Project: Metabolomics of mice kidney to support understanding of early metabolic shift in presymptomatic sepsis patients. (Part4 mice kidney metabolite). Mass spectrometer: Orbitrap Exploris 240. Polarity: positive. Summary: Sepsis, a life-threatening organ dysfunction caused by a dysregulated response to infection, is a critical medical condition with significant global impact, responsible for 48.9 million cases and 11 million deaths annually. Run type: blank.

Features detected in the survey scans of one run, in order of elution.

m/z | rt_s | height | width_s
490.265 | 481 | 4.2e5 | 3
534.291 | 481 | 3.2e5 | 3
285.206 | 481 | 2.9e5 | 5
339.214 | 481 | 2.8e5 | 3
307.188 | 481 | 2.5e5 | 3
245.100 | 481 | 2.1e5 | 139
500.380 | 481 | 1.1e5 | 5
116.071 | 481 | 9.4e4 | 9
295.190 | 482 | 4.6e5 | 3
318.281 | 482 | 4.4e5 | 3
446.239 | 482 | 3.4e5 | 3
355.246 | 482 | 3.1e5 | 3
313.077 | 482 | 2.9e5 | 8
279.232 | 482 | 2.3e5 | 4
783.574 | 482 | 9.8e4 | 8
281.051 | 482 | 9.4e4 | 6
275.258 | 482 | 9.4e4 | 8
239.126 | 482 | 8.4e4 | 5
238.142 | 482 | 2.4e5 | 3
198.185 | 482 | 2.3e5 | 6
287.233 | 482 | 2.0e5 | 3
297.046 | 482 | 1.9e5 | 7
353.070 | 482 | 1.4e5 | 5
282.279 | 482 | 9.4e4 | 20
447.346 | 483 | 1.5e5 | 59
137.132 | 483 | 1.1e5 | 3
543.340 | 483 | 9.4e4 | 20
425.363 | 483 | 9.3e4 | 13
384.275 | 484 | 3.6e5 | 6
406.257 | 484 | 1.2e5 | 4
453.168 | 484 | 4.5e5 | 3
319.175 | 484 | 3.3e5 | 3
548.322 | 484 | 3.2e5 | 3
295.118 | 484 | 3.2e5 | 3
369.384 | 484 | 3.1e5 | 16
397.201 | 484 | 3.0e5 | 3
223.169 | 484 | 2.8e5 | 15
210.185 | 484 | 2.5e5 | 3
251.173 | 484 | 2.5e5 | 3
562.338 | 484 | 2.3e5 | 3
135.080 | 484 | 1.6e5 | 3
557.349 | 484 | 1.4e5 | 3
99.080 | 484 | 1.2e5 | 47
265.179 | 484 | 1.0e5 | 7
355.070 | 484 | 1.0e5 | 3
265.216 | 484 | 9.8e4 | 9
136.062 | 484 | 8.9e4 | 17
177.164 | 484 | 8.7e4 | 3
520.333 | 484 | 8.3e4 | 5
488.301 | 485 | 4.1e5 | 3
173.154 | 485 | 3.6e5 | 4
184.170 | 485 | 3.2e5 | 4
271.189 | 485 | 2.9e5 | 5
115.112 | 485 | 2.1e5 | 4
217.106 | 485 | 1.7e5 | 20
368.425 | 485 | 1.3e5 | 51
296.899 | 485 | 1.2e5 | 7
233.175 | 485 | 1.2e5 | 4
127.112 | 485 | 1.1e5 | 16
89.085 | 485 | 8.8e4 | 8
620.363 | 485 | 4.9e5 | 3
254.211 | 485 | 4.3e5 | 3
272.222 | 485 | 3.2e5 | 3
341.305 | 485 | 1.1e5 | 16
444.807 | 485 | 1.0e5 | 46
241.180 | 485 | 7.7e4 | 3
258.279 | 486 | 2.3e5 | 3
87.077 | 486 | 2.3e5 | 16
225.091 | 486 | 1.8e5 | 3
371.315 | 486 | 1.3e5 | 55
214.253 | 487 | 4.8e5 | 4
225.128 | 487 | 4.2e5 | 3
283.188 | 487 | 3.3e5 | 3
291.195 | 487 | 9.6e4 | 9
548.504 | 487 | 7.9e4 | 12
331.217 | 487 | 3.3e5 | 3
281.247 | 487 | 1.6e5 | 61
111.080 | 487 | 9.6e4 | 9
193.122 | 487 | 8.5e4 | 9
86.060 | 487 | 8.5e4 | 7
381.298 | 488 | 4.9e5 | 57
253.180 | 488 | 4.8e5 | 6
377.301 | 488 | 2.8e5 | 16
111.044 | 488 | 2.6e5 | 3
149.132 | 488 | 2.6e5 | 4
87.077 | 488 | 2.3e5 | 30
226.217 | 488 | 1.6e5 | 3
139.075 | 488 | 1.4e5 | 18
285.298 | 488 | 9.6e4 | 10
177.127 | 489 | 3.8e5 | 4
135.117 | 489 | 3.7e5 | 4
153.127 | 489 | 2.9e5 | 4
253.141 | 489 | 2.6e5 | 5
200.237 | 489 | 2.6e5 | 3
219.174 | 489 | 2.6e5 | 6
604.369 | 489 | 1.3e5 | 3
299.162 | 489 | 1.1e5 | 4
123.055 | 489 | 9.6e4 | 11
280.162 | 489 | 8.1e4 | 13
315.135 | 489 | 7.4e4 | 3
491.309 | 489 | 7.0e4 | 5
294.206 | 489 | 3.4e5 | 5
149.060 | 489 | 2.8e5 | 3
243.243 | 489 | 2.1e5 | 3
239.201 | 489 | 2.1e5 | 5
294.183 | 489 | 1.9e5 | 3
191.143 | 489 | 1.8e5 | 4
573.354 | 489 | 1.4e5 | 8
272.259 | 489 | 1.3e5 | 7
197.190 | 489 | 1.3e5 | 11
195.102 | 489 | 1.1e5 | 14
190.077 | 489 | 1.1e5 | 56
109.065 | 489 | 9.0e4 | 13
120.102 | 489 | 8.3e4 | 21
175.090 | 489 | 7.4e4 | 5
372.893 | 489 | 7.2e4 | 5
93.070 | 489 | 7.1e4 | 4
387.193 | 490 | 2.9e5 | 3
195.174 | 490 | 9.3e4 | 9
182.009 | 491 | 1.9e5 | 3
233.190 | 491 | 1.3e5 | 6
113.096 | 491 | 1.1e5 | 22
748.035 | 491 | 9.3e4 | 7
247.227 | 491 | 1.0e5 | 45
699.268 | 491 | 9.0e4 | 16
137.096 | 491 | 8.9e4 | 4
177.164 | 491 | 8.5e4 | 5
199.133 | 491 | 7.9e4 | 8
565.567 | 491 | 7.1e4 | 3
193.143 | 491 | 6.6e4 | 3
269.211 | 492 | 1.5e5 | 33
219.138 | 492 | 1.4e5 | 7
223.075 | 493 | 3.3e5 | 3
451.353 | 493 | 3.3e5 | 3
356.186 | 493 | 2.9e5 | 5
363.099 | 493 | 2.5e5 | 6
252.172 | 493 | 1.7e5 | 3
200.128 | 493 | 9.4e4 | 8
344.243 | 493 | 2.2e5 | 3
358.222 | 493 | 2.0e5 | 3
327.217 | 493 | 2.0e5 | 3
217.163 | 493 | 2.0e5 | 8
179.143 | 493 | 1.0e5 | 9
237.080 | 494 | 3.4e5 | 5
285.242 | 494 | 9.6e4 | 42
206.089 | 494 | 7.7e4 | 5
251.127 | 495 | 4.1e5 | 5
129.127 | 495 | 3.3e5 | 3
151.112 | 495 | 1.0e5 | 14
233.060 | 495 | 1.8e5 | 5
333.300 | 495 | 1.4e5 | 56
103.075 | 495 | 7.8e4 | 11
353.049 | 496 | 4.6e5 | 3
90.977 | 496 | 4.3e5 | 101
99.008 | 496 | 3.7e5 | 3
346.135 | 496 | 3.0e5 | 3
342.170 | 496 | 2.4e5 | 3
343.209 | 496 | 2.2e5 | 4
207.033 | 496 | 2.2e5 | 3
226.141 | 496 | 1.8e5 | 59
173.078 | 496 | 1.8e5 | 36
488.660 | 496 | 1.2e5 | 13
783.573 | 496 | 1.2e5 | 38
263.200 | 496 | 1.0e5 | 5
168.919 | 496 | 1.0e5 | 27
89.071 | 496 | 9.0e4 | 9
434.852 | 496 | 8.1e4 | 36
143.107 | 496 | 7.6e4 | 7
832.505 | 497 | 4.3e5 | 3
432.885 | 497 | 3.7e5 | 3
225.043 | 497 | 3.5e5 | 3
428.891 | 497 | 3.3e5 | 3
876.533 | 497 | 3.1e5 | 3
920.558 | 497 | 2.4e5 | 3
454.868 | 497 | 2.1e5 | 3
125.096 | 497 | 9.9e4 | 42
221.154 | 497 | 8.6e4 | 5
654.333 | 497 | 7.8e4 | 5
67.054 | 497 | 7.4e4 | 7
425.270 | 497 | 4.4e5 | 3
612.375 | 497 | 3.5e5 | 3
290.209 | 497 | 2.5e5 | 5
141.102 | 497 | 1.8e5 | 87
225.185 | 497 | 1.7e5 | 47
271.227 | 497 | 1.3e5 | 29
72.044 | 497 | 1.1e5 | 25
760.577 | 497 | 9.4e4 | 38
221.190 | 498 | 1.1e5 | 7
711.441 | 499 | 2.7e5 | 3
70.073 | 499 | 9.0e4 | 11
185.154 | 499 | 3.9e5 | 4
167.143 | 499 | 3.1e5 | 4
267.157 | 499 | 2.4e5 | 3
279.195 | 499 | 2.2e5 | 3
337.272 | 500 | 4.4e5 | 11
114.066 | 500 | 1.3e5 | 57
225.132 | 500 | 1.1e5 | 36
282.883 | 500 | 1.1e5 | 56
313.957 | 500 | 1.1e5 | 50
315.289 | 500 | 1.0e5 | 10
